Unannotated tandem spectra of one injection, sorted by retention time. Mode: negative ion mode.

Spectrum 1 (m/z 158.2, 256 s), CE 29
>50%:
158.1
10-50%:
157.1

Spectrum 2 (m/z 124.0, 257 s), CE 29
>50%:
79.8 61.7
10-50%:
123.9 104.8 79.2
<10%:
103.8 92.9 91.8 90.8

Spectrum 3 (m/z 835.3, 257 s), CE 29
>50%:
803.4
10-50%:
804.4 802.8 771.4 712.3
<10%:
801.4 772.3 713.3

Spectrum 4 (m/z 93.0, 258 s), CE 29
>50%:
92.7
<10%:
65.0 61.9

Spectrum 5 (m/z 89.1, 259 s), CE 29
>50%:
88.8
<10%:
75.0

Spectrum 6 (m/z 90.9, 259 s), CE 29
>50%:
90.8
<10%:
73.0 71.0 59.0

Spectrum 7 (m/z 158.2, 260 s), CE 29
>50%:
158.1
10-50%:
157.1

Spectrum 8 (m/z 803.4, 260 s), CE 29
>50%:
771.5
10-50%:
772.4
<10%:
727.4

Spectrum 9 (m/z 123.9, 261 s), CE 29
>50%:
79.8 61.6
10-50%:
123.8 104.9 103.8 91.9 79.2
<10%:
106.0 92.8 90.9 59.8

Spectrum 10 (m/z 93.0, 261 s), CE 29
>50%:
92.8
<10%:
73.0 60.0

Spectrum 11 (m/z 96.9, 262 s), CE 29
>50%:
96.6
<10%:
52.6

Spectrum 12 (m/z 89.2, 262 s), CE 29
>50%:
70.9
<10%:
74.9

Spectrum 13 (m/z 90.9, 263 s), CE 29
>50%:
90.7
<10%:
71.1

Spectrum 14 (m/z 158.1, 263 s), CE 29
>50%:
158.0
<10%:
113.0

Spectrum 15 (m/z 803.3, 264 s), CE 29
>50%:
771.4
10-50%:
772.4
<10%:
727.5

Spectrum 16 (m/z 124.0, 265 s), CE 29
>50%:
79.6 61.8
10-50%:
123.8
<10%:
104.9 103.9 90.7

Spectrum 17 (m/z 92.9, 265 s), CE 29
>50%:
92.8
<10%:
62.0 60.9

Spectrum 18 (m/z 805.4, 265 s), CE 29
>50%:
772.4 771.6
10-50%:
773.4

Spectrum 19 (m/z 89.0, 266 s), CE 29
>50%:
88.7
<10%:
75.0

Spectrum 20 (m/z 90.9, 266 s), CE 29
>50%:
90.7
10-50%:
89.9

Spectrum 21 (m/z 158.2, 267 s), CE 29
>50%:
158.1
10-50%:
157.1

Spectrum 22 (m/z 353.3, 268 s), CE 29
>50%:
309.2 195.0 124.9
10-50%:
310.2 196.0 137.0
<10%:
335.4 291.2 239.1 221.0 193.2 153.0 151.0 125.9

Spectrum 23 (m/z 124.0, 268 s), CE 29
>50%:
123.8 79.6 61.8
10-50%:
79.0
<10%:
104.9 91.7 90.9

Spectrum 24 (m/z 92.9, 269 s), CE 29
>50%:
92.8
<10%:
60.1

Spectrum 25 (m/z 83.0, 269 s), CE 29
>50%:
82.7

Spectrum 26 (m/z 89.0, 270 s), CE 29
>50%:
88.8
10-50%:
87.9

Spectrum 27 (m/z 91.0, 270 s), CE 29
>50%:
90.8
<10%:
88.9 71.9

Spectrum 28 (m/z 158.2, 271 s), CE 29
>50%:
158.1
<10%:
114.8 111.9

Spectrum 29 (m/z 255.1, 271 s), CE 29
>50%:
255.2
10-50%:
238.1 237.3 228.1 211.1 183.0
<10%:
239.4 236.0 235.0 229.1 226.8 225.0 222.2 212.2 209.2 198.9 197.0 195.1 194.1 193.1 191.0 190.0 170.0 155.0 142.1 124.9 118.9 80.7

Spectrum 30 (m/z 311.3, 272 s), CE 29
>50%:
293.1 267.1
10-50%:
294.2 268.2
<10%:
292.5

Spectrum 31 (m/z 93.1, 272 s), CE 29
>50%:
92.7
<10%:
73.9 72.0 61.9 60.0

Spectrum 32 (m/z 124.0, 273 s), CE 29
>50%:
79.6 61.8
10-50%:
123.8
<10%:
90.9

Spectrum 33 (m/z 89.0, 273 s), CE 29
>50%:
88.8
<10%:
87.8

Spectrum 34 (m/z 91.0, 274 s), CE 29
>50%:
90.7
<10%:
73.0 59.9

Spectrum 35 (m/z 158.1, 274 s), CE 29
>50%:
158.0
<10%:
139.0

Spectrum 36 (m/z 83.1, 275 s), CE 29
>50%:
82.8
<10%:
81.9

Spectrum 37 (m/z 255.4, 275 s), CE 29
>50%:
255.2
10-50%:
238.0 237.0 211.2 210.5
<10%:
239.4 229.0 227.9 227.1 226.1 223.0 222.2 214.0 212.9 212.1 209.2 208.3 203.2 196.0 195.0 193.0 185.9 183.2 182.1 150.2 112.8 96.9 88.9

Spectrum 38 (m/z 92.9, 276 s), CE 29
>50%:
92.8
<10%:
73.0 60.9

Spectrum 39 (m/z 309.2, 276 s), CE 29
>50%:
291.2
<10%:
171.0

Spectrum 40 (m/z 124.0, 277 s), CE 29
>50%:
79.6 61.8
10-50%:
123.9 90.8
<10%:
104.9 103.8

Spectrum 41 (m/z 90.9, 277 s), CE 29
>50%:
90.7
<10%:
61.1

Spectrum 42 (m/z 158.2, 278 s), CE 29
>50%:
158.1
<10%:
138.9 114.7 112.9

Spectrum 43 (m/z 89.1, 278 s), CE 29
>50%:
88.8
<10%:
75.0

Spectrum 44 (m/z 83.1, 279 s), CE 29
>50%:
82.8

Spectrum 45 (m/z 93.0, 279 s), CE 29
>50%:
92.8
<10%:
73.9 73.1

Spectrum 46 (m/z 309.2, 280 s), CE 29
>50%:
291.1
10-50%:
211.1

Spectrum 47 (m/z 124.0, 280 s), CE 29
>50%:
123.9 79.9 61.7
10-50%:
104.9 90.7 79.2

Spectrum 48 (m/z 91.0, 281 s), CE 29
>50%:
90.9
<10%:
89.9

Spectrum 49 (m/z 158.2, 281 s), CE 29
>50%:
158.0
<10%:
138.9 114.9 113.0 111.9

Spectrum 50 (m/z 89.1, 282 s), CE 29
>50%:
88.7
10-50%:
88.1

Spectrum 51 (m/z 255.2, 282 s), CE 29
>50%:
255.2
10-50%:
237.0 223.3 211.1
<10%:
242.0 241.0 234.8 222.6 215.1 212.3 210.1 197.1 194.3 193.2 183.2 179.8 175.4 170.7 150.9 140.1 121.8 116.8

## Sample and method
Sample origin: Nicotiana tabacum
This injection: strain: White Burley; method: LC-MS negative ion mode, Thermo LTQ; material: leaf
Project: M-CMV infected Nicotiana tabacum
